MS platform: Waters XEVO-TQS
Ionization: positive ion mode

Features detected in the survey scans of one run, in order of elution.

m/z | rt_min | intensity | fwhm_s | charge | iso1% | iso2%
390.528 | 6.02 | 7.9e6 | 18 | - | - | -
123.247 | 6.02 | 5.9e6 | 20 | - | - | -
122.927 | 6.02 | 4.7e6 | 46 | - | - | -
122.863 | 6.02 | 4.1e6 | 79 | - | - | -
95.965 | 6.02 | 4.0e6 | 5 | - | - | -
124.208 | 6.02 | 3.4e6 | 12 | - | - | -
414.923 | 6.02 | 3.4e6 | 11 | - | - | -
390.848 | 6.02 | 3.3e6 | 21 | - | - | -
67.849 | 6.02 | 3.3e6 | 20 | - | - | -
390.400 | 6.03 | 1.0e7 | 16 | - | - | -
389.824 | 6.03 | 8.6e6 | 11 | - | - | -
96.925 | 6.03 | 7.3e6 | 31 | - | - | -
108.837 | 6.03 | 6.8e6 | 47 | - | - | -
108.773 | 6.03 | 5.9e6 | 48 | - | - | -
108.709 | 6.03 | 5.8e6 | 52 | - | - | -
390.720 | 6.03 | 4.7e6 | 17 | - | - | -
391.296 | 6.03 | 4.4e6 | 13 | - | - | -
122.607 | 6.03 | 4.2e6 | 10 | - | - | -
390.976 | 6.03 | 4.2e6 | 11 | - | - | -
109.862 | 6.03 | 3.8e6 | 41 | - | - | -
57.730 | 6.03 | 3.6e6 | 26 | - | - | -
391.104 | 6.03 | 3.5e6 | 16 | - | - | -
391.360 | 6.03 | 3.4e6 | 14 | - | - | -
84.117 | 6.03 | 3.3e6 | 19 | - | - | -
389.696 | 6.05 | 6.5e6 | 9 | - | - | -
139.577 | 6.05 | 5.7e6 | 30 | - | - | -
123.183 | 6.05 | 4.9e6 | 19 | - | - | -
135.223 | 6.05 | 3.6e6 | 20 | - | - | -
284.045 | 6.05 | 3.3e6 | 20 | - | - | -
139.321 | 6.07 | 2.0e7 | 23 | - | - | -
139.065 | 6.07 | 1.9e7 | 26 | - | - | -
138.745 | 6.07 | 1.8e7 | 22 | - | - | -
139.385 | 6.07 | 1.7e7 | 19 | - | - | -
138.681 | 6.07 | 1.6e7 | 27 | - | - | -
152.770 | 6.07 | 8.2e6 | 47 | - | - | -
96.861 | 6.07 | 7.4e6 | 47 | - | - | -
96.669 | 6.07 | 4.9e6 | 51 | - | - | -
153.026 | 6.08 | 1.0e7 | 47 | - | - | -
152.962 | 6.08 | 1.0e7 | 50 | - | - | -
152.898 | 6.08 | 9.9e6 | 54 | - | - | -
152.578 | 6.08 | 4.9e6 | 40 | - | - | -
123.119 | 6.08 | 4.4e6 | 65 | - | - | -
151.489 | 6.08 | 4.3e6 | 47 | - | - | -
135.159 | 6.08 | 4.1e6 | 21 | - | - | -
138.937 | 6.10 | 2.0e7 | 25 | - | - | -
153.346 | 6.10 | 7.8e6 | 49 | - | - | -
139.706 | 6.10 | 4.2e6 | 32 | - | - | -
67.913 | 6.10 | 3.6e6 | 33 | - | - | -
68.041 | 6.10 | 3.3e6 | 5 | - | - | -
139.193 | 6.12 | 2.0e7 | 27 | - | - | -
138.809 | 6.12 | 1.9e7 | 20 | - | - | -
139.257 | 6.12 | 1.9e7 | 22 | - | - | -
138.617 | 6.12 | 1.5e7 | 22 | - | - | -
152.706 | 6.12 | 9.4e6 | 36 | - | - | -
152.834 | 6.12 | 9.2e6 | 42 | - | - | -
153.154 | 6.12 | 8.8e6 | 47 | - | - | -
96.989 | 6.12 | 8.1e6 | 43 | - | - | -
152.642 | 6.12 | 7.6e6 | 45 | - | - | -
139.770 | 6.12 | 4.6e6 | 44 | - | - | -
134.838 | 6.12 | 4.2e6 | 26 | - | - | -
134.967 | 6.12 | 4.2e6 | 48 | - | - | -
134.902 | 6.12 | 4.0e6 | 25 | - | - | -
135.031 | 6.12 | 3.5e6 | 21 | - | - | -
134.774 | 6.12 | 3.4e6 | 17 | - | - | -
110.118 | 6.12 | 3.4e6 | 20 | - | - | -
283.788 | 6.12 | 3.3e6 | 19 | - | - | -
243.127 | 6.12 | 3.3e6 | 12 | - | - | -
118.764 | 6.12 | 3.3e6 | 15 | - | - | -
139.513 | 6.13 | 7.0e6 | 28 | - | - | -
138.553 | 6.13 | 6.3e6 | 27 | - | - | -
153.474 | 6.13 | 6.2e6 | 23 | - | - | -
152.514 | 6.13 | 4.8e6 | 39 | - | - | -
149.184 | 6.13 | 3.8e6 | 26 | - | - | -
279.690 | 6.13 | 3.8e6 | 116 | - | - | -
70.155 | 6.13 | 3.7e6 | 17 | - | - | -
293.201 | 6.13 | 3.7e6 | 32 | - | - | -
55.616 | 6.13 | 3.2e6 | 11 | - | - | -
99.743 | 6.15 | 1.5e7 | 16 | - | - | -
139.449 | 6.15 | 1.3e7 | 22 | - | - | -
96.733 | 6.15 | 5.7e6 | 84 | - | - | -
100.192 | 6.17 | 1.9e7 | 21 | - | - | -
100.256 | 6.17 | 1.6e7 | 23 | - | - | -
83.156 | 6.17 | 1.4e7 | 22 | - | - | -
183.124 | 6.17 | 1.2e7 | 18 | - | - | -
183.188 | 6.17 | 1.2e7 | 20 | - | - | -
82.644 | 6.17 | 1.1e7 | 22 | - | - | -
83.284 | 6.17 | 1.0e7 | 24 | - | - | -
83.348 | 6.17 | 1.0e7 | 22 | - | - | -
99.551 | 6.17 | 5.0e6 | 16 | - | - | -
284.301 | 6.17 | 3.7e6 | 25 | - | - | -
279.754 | 6.17 | 3.5e6 | 41 | - | - | -
285.133 | 6.17 | 3.5e6 | 10 | - | - | -
219.177 | 6.17 | 3.3e6 | 4 | - | - | -
100.320 | 6.18 | 1.6e7 | 21 | - | - | -
182.676 | 6.18 | 1.4e7 | 22 | - | - | -
183.316 | 6.18 | 1.2e7 | 22 | - | - | -
182.868 | 6.18 | 9.6e6 | 21 | - | - | -
96.605 | 6.18 | 4.2e6 | 50 | - | - | -
149.055 | 6.18 | 3.9e6 | 39 | - | - | -
140.346 | 6.18 | 3.4e6 | 21 | - | - | -
99.999 | 6.20 | 1.8e7 | 21 | - | - | -
100.064 | 6.20 | 1.7e7 | 20 | - | - | -
82.836 | 6.20 | 1.2e7 | 21 | - | - | -
182.996 | 6.20 | 1.1e7 | 16 | - | - | -
100.448 | 6.20 | 1.0e7 | 20 | - | - | -
96.221 | 6.20 | 3.9e6 | 31 | - | - | -
165.065 | 6.20 | 3.3e6 | 9 | - | - | -
99.871 | 6.22 | 1.8e7 | 20 | - | - | -
100.384 | 6.22 | 1.5e7 | 18 | - | - | -
83.092 | 6.22 | 1.2e7 | 22 | - | - | -
182.932 | 6.22 | 1.2e7 | 18 | - | - | -
83.028 | 6.22 | 1.2e7 | 23 | - | - | -
183.252 | 6.22 | 1.2e7 | 19 | - | - | -
99.679 | 6.22 | 1.2e7 | 20 | - | - | -
82.772 | 6.22 | 1.1e7 | 22 | - | - | -
183.445 | 6.22 | 1.1e7 | 18 | - | - | -
182.804 | 6.22 | 9.9e6 | 21 | - | - | -
99.615 | 6.22 | 8.9e6 | 22 | - | - | -
83.412 | 6.22 | 7.2e6 | 21 | - | - | -
100.512 | 6.22 | 4.8e6 | 20 | - | - | -
295.250 | 6.22 | 3.5e6 | 31 | - | - | -
174.991 | 6.22 | 3.5e6 | 26 | - | - | -
54.912 | 6.22 | 3.4e6 | 18 | - | - | -
100.128 | 6.23 | 1.8e7 | 22 | - | - | -
99.935 | 6.23 | 1.6e7 | 23 | - | - | -
99.807 | 6.23 | 1.6e7 | 21 | - | - | -
82.900 | 6.23 | 1.5e7 | 20 | - | - | -
83.220 | 6.23 | 1.4e7 | 21 | - | - | -
82.580 | 6.23 | 9.3e6 | 15 | - | - | -
183.573 | 6.23 | 6.1e6 | 20 | - | - | -
183.637 | 6.23 | 4.1e6 | 15 | - | - | -
55.681 | 6.23 | 3.5e6 | 36 | - | - | -
82.964 | 6.25 | 1.4e7 | 22 | - | - | -
82.708 | 6.25 | 1.1e7 | 18 | - | - | -
182.740 | 6.25 | 1.1e7 | 18 | - | - | -
148.863 | 6.25 | 3.8e6 | 28 | - | - | -
183.381 | 6.27 | 1.2e7 | 21 | - | - | -
280.075 | 6.27 | 4.0e6 | 26 | - | - | -
283.916 | 6.27 | 4.0e6 | 16 | - | - | -
279.946 | 6.27 | 3.9e6 | 71 | - | - | -
268.228 | 6.27 | 3.7e6 | 10 | - | - | -
54.976 | 6.27 | 3.6e6 | 15 | - | - | -
183.060 | 6.28 | 1.3e7 | 15 | - | - | -
183.509 | 6.30 | 1.0e7 | 17 | - | - | -
136.439 | 6.30 | 4.0e6 | 11 | - | - | -
284.237 | 6.30 | 3.7e6 | 35 | - | - | -
175.055 | 6.30 | 3.3e6 | 19 | - | - | -
279.882 | 6.32 | 3.8e6 | 81 | - | - | -
174.927 | 6.35 | 3.7e6 | 19 | - | - | -
204.641 | 6.35 | 3.4e6 | 17 | - | - | -
57.794 | 6.35 | 3.3e6 | 9 | - | - | -
293.265 | 6.37 | 3.6e6 | 15 | - | - | -
96.157 | 6.38 | 3.4e6 | 21 | - | - | -
470.946 | 6.40 | 3.4e6 | 13 | - | - | -
132.853 | 6.42 | 4.2e6 | 5 | - | - | -
60.100 | 6.42 | 3.6e6 | 24 | - | - | -
280.267 | 6.42 | 3.5e6 | 9 | - | - | -
83.796 | 6.42 | 3.3e6 | 6 | - | - | -
167.371 | 6.43 | 1.6e7 | 18 | - | - | -
166.987 | 6.43 | 1.4e7 | 21 | - | - | -
166.794 | 6.43 | 1.3e7 | 24 | - | - | -
225.837 | 6.43 | 4.9e6 | 10 | - | - | -
226.285 | 6.43 | 4.7e6 | 19 | - | - | -
167.627 | 6.43 | 4.5e6 | 20 | - | - | -
126.321 | 6.43 | 4.3e6 | 27 | - | - | -
167.179 | 6.45 | 1.5e7 | 26 | - | - | -
166.923 | 6.45 | 1.2e7 | 21 | - | - | -
149.055 | 6.45 | 4.2e6 | 14 | - | - | -
67.721 | 6.45 | 4.0e6 | 12 | - | - | -
226.477 | 6.45 | 3.7e6 | 13 | - | - | -
126.193 | 6.47 | 6.4e6 | 53 | - | - | -
126.129 | 6.47 | 5.9e6 | 53 | - | - | -
226.157 | 6.47 | 5.2e6 | 9 | - | - | -
225.965 | 6.47 | 5.2e6 | 21 | - | - | -
67.977 | 6.47 | 5.0e6 | 23 | - | - | -
68.169 | 6.47 | 4.3e6 | 24 | - | - | -
226.413 | 6.47 | 4.2e6 | 10 | - | - | -
226.029 | 6.47 | 4.1e6 | 19 | - | - | -
67.657 | 6.47 | 3.9e6 | 14 | - | - | -
67.849 | 6.48 | 5.5e6 | 18 | - | - | -
67.785 | 6.48 | 5.5e6 | 13 | - | - | -
125.745 | 6.48 | 5.2e6 | 24 | - | - | -
68.233 | 6.48 | 4.3e6 | 15 | - | - | -
68.105 | 6.48 | 4.3e6 | 21 | - | - | -
95.132 | 6.48 | 3.5e6 | 14 | - | - | -
123.247 | 6.48 | 3.4e6 | 15 | - | - | -
167.307 | 6.50 | 1.5e7 | 18 | - | - | -
167.243 | 6.50 | 1.5e7 | 21 | - | - | -
167.115 | 6.50 | 1.5e7 | 23 | - | - | -
166.730 | 6.50 | 1.1e7 | 23 | - | - | -
166.666 | 6.50 | 9.1e6 | 20 | - | - | -
167.499 | 6.50 | 7.6e6 | 30 | - | - | -
68.041 | 6.50 | 5.8e6 | 26 | - | - | -
125.681 | 6.50 | 4.8e6 | 14 | - | - | -
166.602 | 6.50 | 4.8e6 | 18 | - | - | -
125.937 | 6.50 | 4.8e6 | 24 | - | - | -
167.563 | 6.50 | 4.6e6 | 19 | - | - | -
67.913 | 6.50 | 4.6e6 | 23 | - | - | -
67.593 | 6.50 | 4.0e6 | 10 | - | - | -
166.859 | 6.52 | 1.6e7 | 23 | - | - | -
